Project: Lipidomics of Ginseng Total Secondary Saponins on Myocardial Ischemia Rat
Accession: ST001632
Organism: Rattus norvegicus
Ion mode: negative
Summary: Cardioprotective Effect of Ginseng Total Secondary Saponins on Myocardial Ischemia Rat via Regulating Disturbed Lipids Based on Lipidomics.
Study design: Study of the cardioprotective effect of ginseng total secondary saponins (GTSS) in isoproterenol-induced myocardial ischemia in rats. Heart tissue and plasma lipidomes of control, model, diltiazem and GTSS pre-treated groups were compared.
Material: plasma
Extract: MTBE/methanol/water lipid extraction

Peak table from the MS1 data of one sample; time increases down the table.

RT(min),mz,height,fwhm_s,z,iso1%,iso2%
10.32,648.425,7.2e3,5,-,-,-
10.32,580.399,3.9e3,5,-,-,-
10.34,510.989,1.9e3,8,-,-,-
10.36,613.521,4.4e3,4,-,-,-
10.36,627.409,4.1e3,9,-,-,-
10.36,746.349,1.3e3,8,-,-,-
10.38,828.555,5.7e3,8,-,-,-
10.40,846.624,2.3e3,5,-,-,-
10.42,608.430,8.0e3,5,-,-,-
10.42,610.410,7.6e3,5,1,21,-
10.42,494.362,4.1e3,7,-,-,-
10.42,725.509,2.7e3,10,-,-,-
10.42,525.005,2.3e3,10,-,-,-
10.42,527.002,2.2e3,13,-,-,-
10.43,479.321,4.7e3,4,-,-,-
10.43,493.041,1.9e3,11,-,-,-
10.45,604.330,5.6e3,5,-,-,-
10.45,492.347,3.7e3,7,-,-,-
10.45,904.576,1.6e3,30,-,-,-
10.47,996.671,4.8e3,4,1,78,-
10.47,842.326,2.4e3,4,-,-,-
10.49,670.446,4.1e3,4,-,-,-
10.49,524.278,2.1e3,5,-,-,-
10.51,636.426,4.9e3,4,-,-,-
10.54,826.332,3.0e3,5,-,-,-
10.54,761.374,2.6e3,7,-,-,-
10.56,745.403,6.7e3,4,-,-,-
10.56,758.404,4.5e3,12,-,-,-
10.56,745.343,4.4e3,5,-,-,-
10.56,744.654,3.3e3,5,-,-,-
10.56,744.181,2.8e3,4,1,70,-
10.56,744.755,2.5e3,7,3,76,-
10.56,744.999,2.3e3,7,3,133,-
10.56,406.206,2.0e3,4,-,-,-
10.56,744.046,1.9e3,4,-,-,-
10.56,744.132,1.9e3,4,-,-,-
10.58,758.440,5.1e3,4,-,-,-
10.58,757.402,5.1e3,5,-,-,-
10.58,744.174,2.2e3,4,-,-,-
10.58,744.707,2.1e3,7,-,-,-
10.58,744.775,2.1e3,5,2,141,-
10.58,744.922,1.9e3,4,3,133,-
10.58,736.421,1.3e3,8,-,-,-
10.58,745.091,1.2e3,4,-,-,-
10.60,634.447,9.2e3,5,-,-,-
10.60,663.473,4.7e3,5,-,-,-
10.63,696.462,3.8e3,5,-,-,-
10.67,581.141,8.0e3,5,-,-,-
10.69,501.315,5.6e3,7,-,-,-
10.69,627.363,2.0e3,23,-,-,-
10.71,597.366,4.7e3,5,-,-,-
10.71,493.336,4.3e3,5,-,-,-
10.78,692.413,4.8e3,4,-,-,-
10.80,600.345,1.3e3,12,-,-,-
10.82,577.376,3.0e3,8,-,-,-
10.82,610.360,2.3e3,8,-,-,-
10.82,761.518,2.0e3,23,-,-,-
10.82,588.331,1.1e3,16,-,-,-
10.83,718.429,3.7e3,5,-,-,-
10.87,923.508,4.4e3,9,-,-,-
10.94,744.424,1.2e4,7,1,51,-
10.94,505.333,5.8e3,5,-,-,-
10.94,742.500,3.5e3,13,-,-,-
10.94,939.644,2.6e3,12,-,-,-
10.94,610.420,1.8e3,16,-,-,-
10.94,828.570,1.5e3,13,-,-,-
10.96,567.537,1.2e4,7,1,38,-
10.96,627.410,4.2e3,14,-,-,-
10.96,725.510,2.3e3,16,-,-,-
10.96,522.323,2.2e3,10,-,-,-
10.96,966.663,1.9e3,11,-,-,-
10.98,621.438,4.0e3,5,-,-,-
11.00,772.455,1.2e4,7,1,47,-
11.00,762.426,1.2e4,4,1,44,-
11.00,789.445,3.6e3,12,-,-,-
11.00,610.349,8.3e2,5,-,-,-
11.02,716.475,3.4e3,12,-,-,-
11.04,610.446,8.0e3,4,-,-,-
11.04,509.331,7.6e3,5,-,-,-
11.04,904.575,1.8e3,9,-,-,-
11.05,894.478,4.0e3,4,-,-,-
11.05,483.264,1.8e3,4,-,-,-
11.07,621.402,9.5e3,5,1,35,-
11.07,636.462,3.1e3,5,-,-,-
11.09,638.441,1.3e4,5,1,37,-
11.09,419.296,8.2e3,4,-,-,-
11.09,761.546,1.6e3,4,-,-,-
11.13,637.409,7.0e3,7,1,27,-
11.18,895.473,4.1e3,3,-,-,-
11.20,750.530,3.7e3,4,-,-,-
11.20,836.569,1.3e3,10,-,-,-
11.22,781.508,7.1e3,10,-,-,-
11.22,818.556,3.8e3,8,-,-,-
11.25,879.478,1.4e4,5,1,59,-
11.25,852.459,7.1e3,4,1,39,21
11.27,647.378,1.3e4,5,1,39,-
11.27,642.387,6.3e3,5,-,-,-
11.27,717.519,5.0e3,5,-,-,-
11.27,930.476,5.0e3,7,-,-,-
11.27,664.369,4.2e3,5,-,-,-
11.27,615.367,4.1e3,5,-,-,-
11.27,715.366,3.8e3,7,-,-,-
11.27,782.511,1.9e3,7,-,-,-
11.29,637.349,3.0e3,4,-,-,-
11.31,763.514,4.5e3,5,-,-,-
11.31,665.356,2.6e3,15,-,-,-
11.33,605.407,9.4e3,8,-,-,-
11.33,761.498,4.8e3,11,-,-,-
11.34,776.510,5.3e3,14,1,43,-
11.34,761.517,1.8e3,44,-,-,-
11.36,790.458,6.7e3,4,-,-,-
11.36,800.487,6.5e3,5,1,56,-
11.38,720.444,6.4e3,3,-,-,-
11.40,573.320,3.7e3,8,-,-,-
11.40,812.486,2.2e3,9,-,-,-
11.42,522.323,3.1e3,5,-,-,-
11.44,672.150,3.2e3,4,-,-,-
11.44,723.148,3.0e3,7,-,-,-
11.49,842.557,3.3e3,7,-,-,-
11.49,612.379,2.5e3,7,-,-,-
11.51,763.562,6.5e3,8,1,43,-
11.53,738.508,3.7e3,7,-,-,-
11.55,764.509,1.1e4,5,1,40,-
11.55,610.350,6.0e3,5,-,-,-
11.55,845.509,4.8e3,5,-,-,-
11.55,782.499,4.0e3,4,-,-,-
11.56,854.500,7.3e3,4,-,-,-
11.56,776.509,4.9e3,5,-,-,-
11.58,814.502,8.8e3,9,1,47,-
11.58,804.473,7.3e3,5,1,49,-
11.58,760.514,3.9e3,11,-,-,-
11.58,764.545,3.3e3,9,1,54,-
11.58,649.433,3.2e3,4,-,-,-
11.58,540.331,2.5e3,5,-,-,-
11.62,763.514,6.1e3,4,-,-,-
11.62,901.548,3.3e3,9,-,-,-
11.62,730.504,2.4e3,9,-,-,-
11.62,747.519,1.4e3,14,-,-,-
11.64,855.503,6.3e3,10,1,47,-
11.64,666.472,3.1e3,4,-,-,-
11.65,805.411,2.2e3,4,-,-,-
11.67,872.546,3.8e3,8,1,58,-
11.67,543.385,3.6e3,7,-,-,-
11.67,740.451,1.6e3,12,-,-,-
11.67,717.478,1.5e3,8,-,-,-
11.69,738.509,1.4e4,5,1,37,11
11.69,677.458,9.5e3,3,-,-,-
11.69,709.506,7.2e3,4,-,-,-
11.69,828.571,5.3e3,11,-,-,-
11.69,787.523,4.6e3,4,-,-,-
11.69,723.464,2.8e3,3,-,-,-
11.69,600.344,2.3e3,19,-,-,-
11.71,922.562,8.3e3,4,-,-,-
11.71,574.452,5.2e3,7,-,-,-
11.73,714.509,1.4e4,4,1,44,-
11.73,768.496,1.3e4,4,1,35,-
11.73,743.397,1.1e4,5,1,31,-
11.73,764.525,1.0e4,5,-,-,-
11.73,843.504,9.8e3,3,-,-,-
11.73,752.454,8.1e3,4,1,53,-
11.73,725.435,7.3e3,5,-,-,-
11.73,750.438,5.2e3,4,1,38,-
11.73,505.353,2.8e3,11,-,-,-
11.73,610.419,1.8e3,10,-,-,-
11.73,724.422,1.6e3,4,-,-,-
11.75,819.567,1.4e4,5,1,44,-
11.75,939.644,1.1e4,10,1,55,26
11.75,479.357,5.8e3,5,-,-,-
11.75,670.418,4.8e3,5,-,-,-
11.75,822.531,3.8e3,3,-,-,-
11.75,644.402,2.8e3,4,-,-,-
11.76,803.509,8.1e3,7,1,62,29
11.76,830.529,7.0e3,5,1,42,-
11.76,949.673,6.7e3,44,1,57,-
11.76,505.333,5.8e3,10,-,-,-
11.76,1151.709,5.6e3,5,-,-,-
11.76,744.424,5.5e3,9,1,24,-
11.76,871.497,5.3e3,5,1,40,-
11.76,966.663,5.3e3,12,1,63,-
11.76,829.511,3.1e3,5,-,-,-
11.76,426.789,1.3e3,12,-,-,-
11.78,519.373,6.7e3,5,-,-,-
11.78,898.515,1.8e3,5,-,-,-
11.80,949.508,8.4e3,4,1,47,-
11.80,627.409,5.7e3,26,-,-,-
11.80,814.502,3.8e3,5,-,-,-
11.80,966.498,2.1e3,4,-,-,-
11.82,966.550,7.7e3,5,1,61,-
11.82,915.553,4.1e3,4,-,-,-
11.84,600.391,3.6e3,16,-,-,-
11.84,791.491,2.2e3,10,-,-,-
11.86,852.576,3.6e3,5,-,-,-
11.86,842.556,3.2e3,5,-,-,-
11.86,916.535,2.1e3,5,-,-,-
11.87,798.530,7.3e3,5,1,34,-
11.87,762.509,6.6e3,7,1,59,-
11.87,907.537,3.1e3,5,-,-,-
11.89,942.498,1.2e4,4,1,50,-
11.89,771.566,1.0e4,5,1,41,-
11.89,818.556,8.9e3,4,1,47,-
